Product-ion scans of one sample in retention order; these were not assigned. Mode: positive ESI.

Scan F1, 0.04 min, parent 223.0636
strong (>30%): 173.522 209.014
medium (5-30%): 148.855 178.121

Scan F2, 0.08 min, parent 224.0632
strong (>30%): 173.519 173.528
medium (5-30%): 57.436 66.043 68.573 76.715 86.314 97.748 118.773 137.754 177.467 182.459

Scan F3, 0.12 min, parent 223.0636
strong (>30%): 173.520 209.013
medium (5-30%): 51.112 53.480 58.397 77.838 85.215 148.086 178.809

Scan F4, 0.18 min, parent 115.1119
strong (>30%): 91.058
medium (5-30%): 81.001 90.948 93.037 95.017 96.996 105.074 108.959

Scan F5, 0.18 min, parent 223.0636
strong (>30%): 209.013
medium (5-30%): 54.944 85.082 126.866

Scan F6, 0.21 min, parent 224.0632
strong (>30%): 173.524
medium (5-30%): 70.849 78.616 88.732 89.293 109.304 152.952 164.568 175.675 194.542 206.092

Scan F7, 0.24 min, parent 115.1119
strong (>30%): 91.058
medium (5-30%): 90.948 92.058 93.038 95.017 96.996 108.959

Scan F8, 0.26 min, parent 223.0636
strong (>30%): 144.039 157.054 159.830 209.013

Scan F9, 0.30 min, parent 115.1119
strong (>30%): 91.058
medium (5-30%): 54.073 59.967 81.001 90.948 92.058 95.017 96.996

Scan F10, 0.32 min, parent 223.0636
strong (>30%): 209.014
medium (5-30%): 57.982 75.078 93.892 138.012 173.835

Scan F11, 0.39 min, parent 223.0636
strong (>30%): 173.522 209.014
medium (5-30%): 53.703 64.187 74.294 79.327 83.792 96.647 96.708 98.990 104.465 109.657 111.798 160.489 200.979

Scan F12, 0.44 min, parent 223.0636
strong (>30%): 75.907 81.079 129.947 207.084

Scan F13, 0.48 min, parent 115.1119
strong (>30%): 91.058
medium (5-30%): 81.001 90.949 95.017 96.996 108.959
weak (<5%): 78.869 97.949 102.856

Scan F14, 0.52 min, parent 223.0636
strong (>30%): 209.013
medium (5-30%): 60.985 84.960 95.061 159.036

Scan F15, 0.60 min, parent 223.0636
strong (>30%): 209.013
medium (5-30%): 54.035 84.086 90.881 111.895

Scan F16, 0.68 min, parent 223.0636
strong (>30%): 152.805 166.211 208.772 209.013

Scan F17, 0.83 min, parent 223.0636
strong (>30%): 51.028 56.973 60.976 65.037 103.074 127.038 134.073 141.828 155.028 163.097

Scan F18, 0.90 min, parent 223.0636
strong (>30%): 209.014
medium (5-30%): 87.941 91.058 132.960 137.030 155.091 206.037

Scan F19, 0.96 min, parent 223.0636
strong (>30%): 97.884 109.119 116.837 142.160 191.045 209.013
medium (5-30%): 62.088

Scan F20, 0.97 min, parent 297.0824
strong (>30%): 267.001 283.031
medium (5-30%): 134.161 171.104 189.048 225.044 227.745 241.756 243.757

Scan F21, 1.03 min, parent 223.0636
strong (>30%): 173.524
medium (5-30%): 149.024 209.013
weak (<5%): 55.356 64.232 106.199 114.733 115.558 126.565 213.214

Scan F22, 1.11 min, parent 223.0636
strong (>30%): 65.916 156.146 168.182 206.816 209.013

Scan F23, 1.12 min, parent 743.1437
strong (>30%): 136.062
medium (5-30%): 138.056 168.067 204.088
weak (<5%): 62.969 77.889 97.029 126.056 160.086 220.871 277.318 402.387 404.354 428.393 598.379

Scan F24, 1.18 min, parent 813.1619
strong (>30%): 200.934 296.956 329.018 347.028 426.995
medium (5-30%): 53.011 65.882 179.185 184.062 249.050 325.161 384.197 444.992 532.189

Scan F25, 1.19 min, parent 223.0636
strong (>30%): 57.966 87.940 133.130 157.052 188.815 193.226 209.013

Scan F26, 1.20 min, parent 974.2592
strong (>30%): 166.088
medium (5-30%): 93.967 94.956 130.918 327.889 880.731 935.151

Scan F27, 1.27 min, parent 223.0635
strong (>30%): 173.522 209.013
medium (5-30%): 69.092 102.037 111.196 136.266 163.329 181.502

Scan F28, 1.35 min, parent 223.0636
strong (>30%): 72.095 90.985 193.165 199.763 209.013

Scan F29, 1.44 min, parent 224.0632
strong (>30%): 173.523
medium (5-30%): 69.649 75.681 80.433 95.368 101.189 115.343 139.387 151.766 165.857 209.013 215.201

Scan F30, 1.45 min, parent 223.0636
strong (>30%): 69.064 90.121 91.058 208.927

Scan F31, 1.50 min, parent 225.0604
strong (>30%): 79.893 132.146 152.988

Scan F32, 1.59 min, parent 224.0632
strong (>30%): 101.954 149.024 180.024 196.121 209.014

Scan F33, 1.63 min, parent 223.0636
strong (>30%): 209.013
medium (5-30%): 73.967 91.058 146.077 217.029

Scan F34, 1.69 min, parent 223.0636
strong (>30%): 209.012
medium (5-30%): 57.903 70.097 78.986 134.037

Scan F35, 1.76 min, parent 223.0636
strong (>30%): 209.014
medium (5-30%): 81.044 91.058 98.085 102.866 183.174 212.266

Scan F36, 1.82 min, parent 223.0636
strong (>30%): 173.518 173.528 209.014
medium (5-30%): 59.005 68.550 68.829 72.676 86.660 95.828 111.966 140.496 154.374

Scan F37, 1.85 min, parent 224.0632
strong (>30%): 173.524
medium (5-30%): 51.812 65.935 70.582 79.690 84.406 98.695 119.917 171.755 209.013

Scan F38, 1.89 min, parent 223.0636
strong (>30%): 209.014
medium (5-30%): 65.906 140.171 148.055

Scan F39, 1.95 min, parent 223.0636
strong (>30%): 209.014
medium (5-30%): 85.985 132.960 171.846

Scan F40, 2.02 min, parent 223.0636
strong (>30%): 82.987 96.854 130.890 145.908 209.013

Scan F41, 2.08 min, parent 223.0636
strong (>30%): 209.014
medium (5-30%): 72.086 91.058 117.092 176.123 197.236

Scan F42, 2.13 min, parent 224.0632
strong (>30%): 54.028 54.947 97.134 108.148 209.013

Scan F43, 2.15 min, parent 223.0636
strong (>30%): 209.013
medium (5-30%): 51.028 137.863 154.831

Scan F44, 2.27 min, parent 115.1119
strong (>30%): 91.058
medium (5-30%): 81.001 90.949 92.058 95.017 96.996
weak (<5%): 55.967

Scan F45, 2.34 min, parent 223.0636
strong (>30%): 173.519 209.013
medium (5-30%): 51.509 62.276 94.732 98.868 118.255 124.817 129.530 146.348 158.518 165.521 184.796

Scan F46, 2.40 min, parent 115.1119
strong (>30%): 91.058
medium (5-30%): 54.034 81.001 90.949 92.058 93.038 95.017 96.996
weak (<5%): 68.906 112.039

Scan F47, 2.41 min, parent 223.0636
strong (>30%): 173.519 209.013
medium (5-30%): 63.421 74.386 80.445 80.796 88.457 163.450 180.814

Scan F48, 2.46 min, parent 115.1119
strong (>30%): 91.058
medium (5-30%): 81.001 90.949 95.017 96.996
weak (<5%): 64.080 79.022 92.058 108.959

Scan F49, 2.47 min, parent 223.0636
strong (>30%): 209.014
medium (5-30%): 55.063 63.055 80.077 218.159

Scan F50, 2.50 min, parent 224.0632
strong (>30%): 209.013
medium (5-30%): 51.043 75.925 123.845 212.923

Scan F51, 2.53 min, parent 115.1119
strong (>30%): 91.058
medium (5-30%): 81.001 90.949 95.017 96.996 108.959
weak (<5%): 78.893 92.058 93.009

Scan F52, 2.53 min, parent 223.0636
strong (>30%): 209.014
medium (5-30%): 63.957 68.895 79.984 91.058 142.053 168.175

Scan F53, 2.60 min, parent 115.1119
strong (>30%): 91.058
medium (5-30%): 81.001 90.948 95.017 96.996 105.074 108.959
weak (<5%): 55.927 80.066 90.972 92.057 92.062

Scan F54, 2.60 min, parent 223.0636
strong (>30%): 209.013
medium (5-30%): 57.004 58.030 81.924 85.906 91.058 100.920

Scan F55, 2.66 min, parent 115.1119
strong (>30%): 91.058
medium (5-30%): 81.001 90.949 95.017 96.996
weak (<5%): 92.061 101.864

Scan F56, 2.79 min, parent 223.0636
strong (>30%): 83.959 209.013
medium (5-30%): 95.123 111.929

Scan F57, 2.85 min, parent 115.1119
strong (>30%): 91.058
medium (5-30%): 81.001 90.949 95.017 96.996 108.959
weak (<5%): 93.037

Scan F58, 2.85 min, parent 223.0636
strong (>30%): 209.014
medium (5-30%): 65.915 91.058 192.965 202.974

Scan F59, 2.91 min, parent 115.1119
strong (>30%): 91.058
medium (5-30%): 90.949 92.058 93.037 95.016 96.996 108.959
weak (<5%): 81.001 100.925 105.125

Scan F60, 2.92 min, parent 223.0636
strong (>30%): 209.013
medium (5-30%): 84.897 92.114 185.193 190.820

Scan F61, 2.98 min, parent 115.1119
strong (>30%): 91.058
medium (5-30%): 81.001 90.949 92.058 93.038 95.017 96.996 108.959
weak (<5%): 55.049

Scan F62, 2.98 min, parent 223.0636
strong (>30%): 173.522 209.014
medium (5-30%): 53.887 55.152 63.104 74.331 106.720 121.180 147.547 152.065 156.336

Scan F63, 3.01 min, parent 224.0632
strong (>30%): 66.888 85.044 100.894 188.946 209.013

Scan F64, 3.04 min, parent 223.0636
strong (>30%): 209.013
medium (5-30%): 65.915 81.078 103.075 103.080 139.038 155.021

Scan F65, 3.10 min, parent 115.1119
strong (>30%): 91.058
medium (5-30%): 81.001 90.948 95.017 96.996 108.959
weak (<5%): 65.042 70.053 72.894 92.057

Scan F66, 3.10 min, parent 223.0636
strong (>30%): 209.012
medium (5-30%): 52.927 53.011 90.883 91.058

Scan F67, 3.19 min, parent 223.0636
strong (>30%): 64.053 65.040 65.938 209.013

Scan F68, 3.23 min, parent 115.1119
strong (>30%): 91.058
medium (5-30%): 81.001 90.948 92.062 93.037 96.996
weak (<5%): 55.935 59.025 89.927 103.931

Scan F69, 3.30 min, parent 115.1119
strong (>30%): 91.058
medium (5-30%): 81.001 90.948 95.017 96.996
weak (<5%): 62.068 93.037

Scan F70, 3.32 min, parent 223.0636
strong (>30%): 173.524
medium (5-30%): 53.527 68.390 72.857 87.630 89.990 128.455 133.264 145.839 195.544

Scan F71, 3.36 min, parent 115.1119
strong (>30%): 91.058
medium (5-30%): 81.001 83.057 86.936 90.949 92.058 95.017 96.996
weak (<5%): 53.069 63.004 78.913 79.021

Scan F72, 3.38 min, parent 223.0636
strong (>30%): 209.012
medium (5-30%): 76.980 91.058 104.126 108.983 109.061 127.965 144.863

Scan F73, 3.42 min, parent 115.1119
strong (>30%): 91.058
medium (5-30%): 81.001 90.948 95.016 96.996 108.959
weak (<5%): 92.058

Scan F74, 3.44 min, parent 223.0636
strong (>30%): 209.013 210.098
medium (5-30%): 103.873 154.098

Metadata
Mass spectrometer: Thermo Fusion
Sample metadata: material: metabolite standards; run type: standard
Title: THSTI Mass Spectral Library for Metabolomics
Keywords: metabolomics, standards
